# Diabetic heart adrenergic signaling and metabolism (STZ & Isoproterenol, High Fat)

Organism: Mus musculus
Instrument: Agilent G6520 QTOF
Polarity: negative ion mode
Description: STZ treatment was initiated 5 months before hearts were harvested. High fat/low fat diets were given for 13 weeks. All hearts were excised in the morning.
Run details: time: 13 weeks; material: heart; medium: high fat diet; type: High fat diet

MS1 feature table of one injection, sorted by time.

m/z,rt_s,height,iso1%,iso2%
808.529,1688,8.9e2,-,-
791.545,1689,1.5e3,-,-
950.487,1689,1.3e3,-,-
773.122,1691,2.3e3,-,-
799.516,1692,1.1e3,58,-
194.898,1693,1.6e3,-,-
443.221,1693,8.6e2,-,-
889.526,1694,2.4e3,-,-
872.547,1694,1.1e3,-,-
553.169,1694,1.1e3,-,-
474.238,1694,1.1e3,50,-
726.519,1694,9.7e2,-,-
367.225,1695,2.1e3,-,-
589.145,1695,1.7e3,53,57
847.539,1696,8.8e2,-,-
331.251,1697,4.6e3,-,-
623.323,1697,2.0e3,40,-
465.105,1697,1.5e3,-,-
681.128,1698,1.0e3,42,-
640.183,1699,1.3e3,-,-
779.465,1699,8.8e2,-,-
966.479,1699,8.5e2,-,-
369.224,1702,9.6e2,-,-
332.253,1703,1.4e3,-,-
392.272,1704,9.0e2,-,-
194.894,1706,1.4e3,-,-
866.538,1707,8.7e2,-,-
391.269,1708,2.9e3,-,-
561.463,1709,2.6e3,-,-
275.094,1709,8.6e2,-,-
808.536,1709,8.4e2,-,-
967.509,1710,1.7e3,-,-
847.531,1710,9.7e2,-,-
912.532,1711,5.0e3,40,-
443.113,1711,1.4e3,-,-
863.517,1711,1.1e3,-,-
282.236,1712,9.8e2,-,-
380.957,1713,9.5e2,-,-
601.218,1713,8.5e2,-,-
482.233,1714,1.3e3,-,-
562.468,1714,1.3e3,-,-
822.528,1714,8.9e2,-,-
983.959,1715,2.0e3,-,-
329.269,1715,1.3e3,-,-
257.910,1716,1.2e3,-,-
968.513,1716,1.2e3,-,-
944.476,1717,1.7e3,-,-
696.149,1718,2.2e3,-,-
262.994,1718,8.9e2,-,-
535.448,1719,9.3e2,43,-
233.031,1719,8.5e2,-,-
791.550,1720,1.9e3,-,-
616.340,1721,1.4e3,-,-
989.486,1722,1.0e3,-,-
925.484,1723,4.0e3,53,-
907.496,1723,3.4e3,-,-
697.145,1723,2.7e3,48,-
211.068,1723,1.2e3,-,-
462.740,1723,1.0e3,-,-
794.277,1723,9.6e2,-,-
695.147,1724,4.2e3,-,-
765.509,1724,1.8e3,-,-
247.030,1724,1.1e3,-,-
659.173,1726,3.4e3,56,32
943.472,1726,2.9e3,-,-
1121.979,1726,8.4e2,-,-
908.500,1727,2.1e3,-,-
275.091,1728,1.0e3,-,-
907.227,1729,9.3e2,75,72
422.213,1729,8.3e2,-,-
248.958,1730,1.0e3,-,-
462.236,1732,2.1e3,39,-
710.201,1732,1.1e3,-,-
475.251,1732,9.0e2,-,-
645.478,1732,8.4e2,-,-
621.278,1734,1.1e3,-,-
327.218,1734,9.0e2,-,-
461.231,1735,3.5e3,51,-
924.474,1735,3.1e3,-,-
709.198,1735,1.8e3,-,-
673.228,1735,1.2e3,-,-
952.509,1735,8.4e2,-,-
673.222,1736,1.3e3,-,-
711.197,1736,1.1e3,-,-
792.546,1739,1.6e3,-,-
194.894,1740,8.5e2,-,-
519.086,1741,1.3e3,-,-
331.249,1742,1.6e3,-,-
847.544,1743,1.0e3,-,-
968.516,1743,9.9e2,-,-
331.250,1746,1.8e3,-,-
951.501,1746,1.3e3,-,-
791.546,1747,2.2e3,-,-
462.237,1747,9.6e2,-,-
644.475,1749,2.1e3,-,-
380.953,1750,9.7e2,-,-
146.018,1750,9.1e2,-,-
389.292,1751,1.4e3,-,-
227.187,1751,8.5e2,-,-
872.541,1752,1.2e3,-,-
616.839,1754,1.5e3,-,-
872.530,1754,1.5e3,-,-
443.110,1756,1.5e3,-,-
847.547,1756,1.2e3,-,-
621.275,1756,8.5e2,37,-
329.271,1757,2.4e3,-,-
265.133,1757,9.8e2,-,-
465.104,1758,1.4e3,-,-
959.937,1760,1.3e3,-,-
637.188,1761,1.1e3,-,-
700.494,1761,9.0e2,-,-
645.475,1762,8.6e2,-,-
958.206,1762,8.4e2,-,-
892.569,1764,3.4e3,61,-
233.030,1765,9.5e2,-,-
616.337,1766,1.7e3,44,-
248.959,1766,1.3e3,-,-
856.477,1768,3.2e3,-,-
857.480,1771,1.9e3,-,-
389.289,1771,1.3e3,-,-
670.501,1771,9.1e2,-,-
407.136,1771,8.3e2,-,-
828.957,1772,1.4e3,-,-
766.513,1772,1.0e3,-,-
872.535,1773,1.8e3,-,-
945.470,1775,1.1e3,-,-
779.466,1776,8.6e2,58,-
282.236,1777,9.5e2,-,-
700.476,1778,1.1e3,-,-
791.534,1779,1.9e3,-,-
670.496,1780,8.7e2,-,-
275.093,1781,1.0e3,-,-
637.182,1782,1.1e3,-,-
644.476,1783,1.2e3,-,-
832.547,1785,1.2e3,-,-
794.278,1786,3.5e3,61,29
284.252,1786,8.7e2,-,-
726.516,1786,8.5e2,-,-
865.542,1789,1.3e3,-,-
430.953,1790,1.0e3,-,-
711.910,1790,8.6e2,-,-
257.912,1791,9.3e2,-,-
285.083,1792,9.1e2,-,-
700.477,1793,1.3e3,-,-
833.252,1793,1.1e3,-,-
750.494,1795,1.1e3,-,-
810.502,1795,9.2e2,-,-
895.556,1796,4.0e3,-,-
809.542,1797,9.6e2,-,-
779.472,1798,9.9e2,-,-
793.529,1798,9.7e2,-,-
482.237,1800,8.6e2,-,-
616.845,1803,1.2e3,-,-
864.536,1804,2.3e3,-,-
779.461,1805,9.1e2,-,-
256.221,1806,1.3e3,-,-
873.538,1806,9.1e2,-,-
289.043,1806,8.9e2,-,-
146.018,1807,1.1e3,-,-
889.516,1808,1.1e3,-,-
327.215,1808,9.7e2,-,-
995.972,1809,1.2e3,29,-
674.458,1810,9.6e2,-,-
442.114,1814,1.1e3,-,-
247.032,1818,8.9e2,-,-
616.840,1825,1.0e3,-,-
873.553,1825,9.6e2,-,-
832.539,1825,9.6e2,-,-
247.037,1825,8.8e2,-,-
208.060,1829,1.0e3,-,-
728.498,1830,9.3e2,-,-
211.066,1831,1.5e3,-,-
636.182,1831,8.6e2,-,-
732.489,1832,1.2e3,-,-
289.040,1833,1.1e3,-,-
233.030,1835,1.0e3,-,-
257.912,1836,9.2e2,-,-
275.091,1836,8.9e2,-,-
759.536,1837,1.3e3,-,-
198.942,1838,1.2e3,-,-
745.456,1839,1.1e3,-,-
465.105,1840,1.3e3,-,-
726.503,1841,8.7e2,55,-
1121.977,1841,8.5e2,-,-
603.934,1845,1.2e3,-,-
198.940,1845,9.5e2,-,-
751.491,1845,9.0e2,-,-
695.436,1846,9.1e2,-,-
303.215,1847,8.8e2,-,-
863.521,1852,4.0e3,-,-
673.453,1852,2.1e3,-,-
198.942,1852,1.2e3,-,-
823.533,1853,1.0e3,-,-
257.909,1853,1.0e3,-,-
726.490,1853,9.3e2,-,-
616.330,1855,1.1e3,-,-
232.908,1855,8.3e2,-,-
825.568,1856,1.6e3,-,-
289.041,1856,1.0e3,-,-
758.536,1858,2.8e3,-,-
